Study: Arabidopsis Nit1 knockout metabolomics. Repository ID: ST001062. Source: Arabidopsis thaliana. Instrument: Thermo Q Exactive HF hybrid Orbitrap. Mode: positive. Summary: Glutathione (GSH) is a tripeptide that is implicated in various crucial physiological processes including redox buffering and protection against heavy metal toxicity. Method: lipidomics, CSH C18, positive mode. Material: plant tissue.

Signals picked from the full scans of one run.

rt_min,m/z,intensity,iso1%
7.99,1035.7486,1.5e6,66
7.99,209.0811,9.7e5,7
7.99,191.0706,8.4e5,-
7.99,842.6652,7.0e5,69
7.99,1030.7931,6.5e5,81
8.00,922.7334,2.0e6,65
8.00,636.5723,1.8e6,35
8.00,324.2174,1.4e6,-
8.00,1061.7641,5.2e5,90
8.00,889.6754,5.0e5,75
8.00,900.7514,1.9e6,55
8.01,558.5594,6.9e5,33
8.01,879.0225,6.8e5,89
8.02,214.1021,1.4e6,-
8.03,623.6824,1.2e6,-
8.03,214.1057,7.0e5,-
8.05,862.6934,1.6e6,71
8.05,784.6614,1.3e6,57
8.05,1027.7439,7.6e5,51
8.05,624.6859,5.2e5,-
8.06,816.6788,4.4e6,-
8.06,1022.7888,2.1e6,73
8.06,819.6271,1.9e6,66
8.06,626.5807,1.6e6,-
8.06,663.5336,1.5e6,-
8.06,670.6375,1.2e6,58
8.06,1048.8037,1.1e6,77
8.06,883.0364,6.8e5,139
8.08,625.5776,4.2e6,-
8.08,884.0384,9.2e5,-
8.08,669.6157,8.9e5,-
8.08,817.6813,8.8e5,-
8.08,151.8888,6.4e5,-
8.08,160.6523,6.2e5,-
8.08,650.5691,5.2e5,-
8.08,197.0811,5.1e5,-
8.08,818.6880,5.0e6,53
8.08,383.3678,2.2e6,34
8.08,160.6480,9.9e5,-
8.08,715.5470,8.0e5,-
